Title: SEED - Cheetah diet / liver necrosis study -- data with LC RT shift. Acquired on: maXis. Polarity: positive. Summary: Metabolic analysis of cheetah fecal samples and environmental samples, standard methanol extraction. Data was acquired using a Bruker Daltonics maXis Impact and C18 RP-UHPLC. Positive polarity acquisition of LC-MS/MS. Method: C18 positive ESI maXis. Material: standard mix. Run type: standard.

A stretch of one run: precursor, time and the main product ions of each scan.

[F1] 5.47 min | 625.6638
331.9513,4 393.9680,6 413.9779,4 455.9866,7 475.9949,5 477.9881,8 540.0037,17 541.0104,8 558.0184,8 559.0195,3 622.0289,100 623.0325,82 624.0356,14

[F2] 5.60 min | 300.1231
184.1106,4 212.1085,12 268.0968,100 269.1010,17 286.1082,3

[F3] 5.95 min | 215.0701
76.9278,3 103.0073,7 156.0802,4 168.0776,3 184.1120,100 185.1169,14 196.1104,10 212.1077,76 213.1119,11

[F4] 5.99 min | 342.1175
212.1073,11 240.0686,7 258.0797,9 268.0965,100 269.1012,16 276.0879,9 280.0644,8 298.0756,10 314.0849,8 316.0884,13 328.1011,13 333.1102,9 334.0970,14 342.1187,12

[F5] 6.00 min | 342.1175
212.1076,10 240.0694,17 258.0823,16 268.0965,100 269.1010,27 276.0910,7 294.1000,9 298.0753,21 314.0879,14 316.0902,13 319.0994,8 328.1014,14 334.0962,16 342.1208,9

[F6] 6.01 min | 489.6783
268.0964,53 269.0990,9 305.0825,9 314.0855,35 319.0966,20 320.1000,6 328.1025,59 329.1047,6 333.1129,57 334.1090,8 342.1178,100 343.1213,10 370.0960,6 388.1090,11

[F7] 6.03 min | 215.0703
84.9607,11 84.9961,13 103.0084,9 131.9308,10 136.9304,8 184.1130,98 185.1101,8 212.1066,100 213.1100,19

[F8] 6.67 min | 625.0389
477.9880,4 540.0065,11 558.0153,4 622.0290,100 623.0320,19

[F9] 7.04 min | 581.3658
581.2897,3 581.3654,100

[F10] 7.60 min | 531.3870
80.9468,4 531.3871,100

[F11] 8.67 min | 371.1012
73.0474,24 99.0645,17 265.0179,16 266.9994,56 268.9789,24 270.9768,15 281.0497,18 283.0296,15 285.0093,100 286.0104,23 287.0106,11 299.0627,36 300.0644,20 355.0717,14

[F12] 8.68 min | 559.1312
223.0627,3 224.0633,2 225.0578,3 227.0412,2 268.9951,2 283.0470,3 287.0064,2 299.0614,3 300.0622,2 301.0594,3 355.0675,3 356.0680,2 357.0673,7 559.1307,100

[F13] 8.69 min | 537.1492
207.0300,15 223.0647,58 225.0433,36 266.9999,36 281.0506,30 282.2801,22 285.0098,57 286.0119,16 299.0613,52 300.0638,15 355.0699,100 356.0687,39 357.0653,13 371.1026,13

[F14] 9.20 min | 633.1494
223.0610,3 224.0644,3 225.0563,3 266.9999,3 285.0086,2 287.0037,4 299.0619,5 301.0631,3 355.0669,5 356.0686,4 357.0685,11 358.0663,3 361.0287,3 633.1499,100

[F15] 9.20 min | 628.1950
223.0637,56 225.0443,26 266.9984,16 281.0509,19 285.0104,30 299.0614,41 300.0612,14 341.0182,15 355.0704,100 356.0693,33 357.0676,28 359.0288,17 371.0982,27 429.0884,15

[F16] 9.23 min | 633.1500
223.0629,4 225.0583,3 285.0116,2 287.0096,2 299.0601,2 300.0630,2 301.0620,4 343.0153,2 355.0699,4 356.0668,4 357.0688,8 358.0691,2 373.0985,2 633.1500,100

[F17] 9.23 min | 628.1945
223.0630,41 224.0627,12 225.0439,26 266.9987,15 281.0517,18 285.0096,36 286.0116,14 299.0626,53 300.0632,12 355.0696,100 356.0690,37 357.0689,22 359.0299,22 371.1009,22

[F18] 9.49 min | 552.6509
143.0153,5 282.2777,7 550.6262,100

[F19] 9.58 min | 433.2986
164.9856,64 179.0011,100 180.0023,16 180.9813,32 182.9944,12 194.9955,63 196.9759,21 197.0126,60 198.9905,40 210.9929,35 213.0059,73 214.9878,45 229.0026,58 433.2989,22

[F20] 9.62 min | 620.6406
289.9419,6 331.9556,10 351.9595,8 353.9556,6 393.9700,17 413.9778,11 415.9736,12 455.9876,19 457.9832,6 475.9952,26 477.9886,41 540.0062,100 541.0084,11 558.0157,35

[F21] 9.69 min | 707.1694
223.0630,3 282.0525,2 285.0109,2 300.0634,2 301.0592,2 355.0690,4 356.0703,5 357.0668,7 358.0680,2 359.0309,2 360.0261,2 361.0273,3 431.0882,2 707.1686,100

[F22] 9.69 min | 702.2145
149.0445,16 223.0644,47 225.0427,15 281.0502,23 285.0093,22 299.0623,37 300.0612,13 341.0187,23 355.0695,100 356.0718,35 357.0662,23 359.0282,31 371.1023,27 429.0885,31

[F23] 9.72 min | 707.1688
223.0667,3 285.0151,3 300.0573,3 301.0599,4 343.0128,3 355.0673,7 356.0726,5 357.0716,7 358.0747,3 360.0371,3 361.0281,3 373.0995,3 431.0844,3 707.1670,100

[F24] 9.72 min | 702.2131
223.0631,62 225.0449,15 281.0506,20 285.0089,26 299.0617,56 300.0637,18 341.0167,21 355.0711,100 356.0656,36 357.0655,25 359.0309,44 360.0277,20 371.1022,28 429.0904,26

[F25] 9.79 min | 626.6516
190.9025,8 331.9541,4 393.9655,5 456.9958,4 477.9937,11 478.9951,7 479.9933,4 541.0091,20 542.0126,4 559.0089,4 622.0234,8 623.0314,100 624.0328,72 625.0358,7

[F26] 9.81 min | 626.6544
190.9041,6 351.9619,4 373.9695,4 394.9756,3 477.9934,4 478.9994,5 540.0032,7 541.0120,12 542.0112,6 559.0254,4 622.0323,5 623.0310,100 624.0338,79 625.0432,5

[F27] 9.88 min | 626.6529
190.9007,8 333.9591,3 457.0028,5 478.9966,4 540.0097,4 541.0092,18 542.0081,4 559.0346,3 622.0259,3 623.0298,100 624.0353,82 625.0330,6

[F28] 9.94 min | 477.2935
91.0540,5 121.0124,5 137.0098,6 147.1168,9 177.0126,7 251.0462,5 253.0415,100 254.0468,11 271.0537,8 307.1105,6 309.1061,63 310.1089,9 365.1659,23 366.1696,5

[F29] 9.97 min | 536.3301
253.0426,33 254.0470,8 281.2964,18 282.2803,100 283.2815,9 299.3053,15 309.1049,48 310.1071,7 318.7935,6 365.1678,63 366.1692,11 421.2318,7 426.7973,4 499.2758,19

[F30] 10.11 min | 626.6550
190.8999,4 394.9760,4 413.9841,5 456.9942,4 477.9926,3 478.9868,6 540.0123,6 541.0073,11 542.0121,4 559.0270,7 622.0345,5 623.0321,100 624.0329,69 625.0345,8

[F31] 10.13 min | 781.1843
223.0630,4 226.0466,4 281.0544,5 283.0508,4 299.0647,7 300.0630,6 355.0716,11 356.0696,9 357.0692,12 359.0311,4 371.1033,5 372.1054,4 373.0965,4 781.1884,100

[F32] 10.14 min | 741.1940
147.0648,15 149.0448,40 167.0547,22 225.0443,19 239.0956,24 281.0516,52 282.0511,19 299.0614,100 300.0634,20 341.0180,30 355.0697,19 359.0279,45 360.0288,15 415.0379,34

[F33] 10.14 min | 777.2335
149.0443,11 223.0636,29 281.0513,17 285.0097,23 299.0619,45 341.0149,15 355.0695,100 356.0721,40 357.0688,26 359.0288,39 371.1011,43 372.0994,16 373.0970,11 429.0874,28

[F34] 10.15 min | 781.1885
223.0636,6 281.0504,6 285.0089,5 299.0621,6 301.0576,6 355.0688,13 356.0680,8 357.0677,12 358.0682,4 359.0280,7 361.0251,6 373.0931,5 431.0796,4 781.1876,100

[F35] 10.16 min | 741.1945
149.0462,47 167.0564,21 221.0843,22 225.0430,27 239.0971,34 281.0507,64 282.0521,22 299.0622,100 300.0613,26 341.0177,29 344.9766,18 355.0716,27 359.0300,49 415.0384,42

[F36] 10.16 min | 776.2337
223.0638,41 281.0524,24 285.0098,20 297.0823,12 299.0617,41 341.0196,21 355.0697,100 356.0685,37 357.0681,16 359.0291,32 371.0978,33 373.0976,12 429.0867,25 430.0922,11

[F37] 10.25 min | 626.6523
353.9573,4 393.9729,4 415.9694,4 456.9872,5 475.9929,4 478.9878,8 541.0121,16 542.0128,6 559.0213,5 560.0247,5 622.0311,5 623.0336,100 624.0323,79 625.0391,7

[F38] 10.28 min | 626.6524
394.9714,4 456.9888,4 477.0028,4 477.9939,4 478.9928,5 540.0063,4 541.0087,16 542.0129,6 559.0225,6 622.0331,5 623.0312,100 624.0333,79 625.0380,14

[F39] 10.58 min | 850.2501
223.0631,17 281.0516,11 285.0089,15 297.0807,13 299.0616,23 341.0179,13 355.0703,100 356.0733,32 357.0681,13 359.0290,27 371.1020,34 372.0984,13 429.0891,18 445.1212,10

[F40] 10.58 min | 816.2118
147.0654,12 167.0559,13 221.0850,18 239.0949,27 281.0501,31 285.0084,25 299.0615,45 300.0624,13 355.0690,100 356.0697,28 357.0677,13 359.0293,14 415.0332,15 416.0349,11

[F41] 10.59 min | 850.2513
223.0649,21 281.0527,12 285.0121,15 297.0849,10 299.0619,42 341.0190,12 355.0704,100 356.0710,36 357.0670,17 359.0279,21 371.1021,42 372.1015,12 429.0898,25 430.0873,11

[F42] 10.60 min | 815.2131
149.0454,31 221.0850,38 225.0397,13 239.0953,40 281.0518,27 285.0096,25 299.0618,45 300.0645,18 341.0128,16 355.0710,100 356.0711,36 357.0707,19 359.0281,24 415.0370,17

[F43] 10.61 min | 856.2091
281.0536,19 285.0132,14 299.0597,21 301.0597,26 342.0154,14 343.0136,16 355.0719,44 356.0722,46 357.0686,59 358.0738,32 359.0648,14 361.0270,23 373.0982,16 856.2060,100

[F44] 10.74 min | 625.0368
477.9899,5 540.0062,11 558.0170,4 622.0283,100 623.0316,18

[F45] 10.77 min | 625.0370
477.9895,4 540.0067,11 558.0175,4 622.0287,100 623.0318,18

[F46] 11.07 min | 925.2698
223.0639,15 281.0522,13 299.0624,29 355.0712,100 356.0709,39 357.0681,22 359.0297,27 371.1013,47 372.1036,16 429.0905,33 430.0900,15 445.1206,16 922.0084,60 923.0075,14

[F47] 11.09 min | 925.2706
223.0634,16 281.0497,13 285.0106,15 299.0626,25 355.0703,100 356.0709,29 357.0674,20 359.0295,29 371.1020,43 372.1027,16 429.0875,30 445.1212,15 922.0107,75 923.0150,20

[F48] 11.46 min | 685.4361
115.9656,1 685.4362,100

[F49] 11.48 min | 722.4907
439.2040,11 495.2661,45 496.2706,18 551.3285,65 552.3311,21 553.3328,3 607.3893,50 608.3964,19 609.3959,4 663.4573,37 664.4543,16 685.4346,100 686.4381,24

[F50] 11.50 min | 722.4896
439.2041,8 495.2682,47 496.2644,21 497.2691,4 551.3293,48 552.3315,21 607.3924,42 608.3939,19 609.3975,4 663.4527,25 664.4571,16 665.4645,4 685.4353,100 686.4368,24

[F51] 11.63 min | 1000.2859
223.0636,15 281.0505,12 299.0599,21 341.0167,14 355.0700,100 356.0718,31 357.0647,29 359.0251,24 360.0308,15 371.1024,40 372.1056,17 429.0898,45 430.0877,13 445.1208,18

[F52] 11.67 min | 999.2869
223.0650,19 281.0527,12 285.0078,10 297.0808,12 299.0627,33 355.0708,100 356.0679,31 357.0702,20 359.0257,24 371.1022,51 373.0942,15 429.0872,34 430.0909,21 445.1183,12

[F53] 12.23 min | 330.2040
83.0610,13 124.0875,76 125.0864,9 148.0872,24 165.1140,100 166.1011,15 166.8779,8 167.8858,6 192.8568,8 200.8588,10 207.1258,27 218.8695,14 230.1402,23 258.8641,8
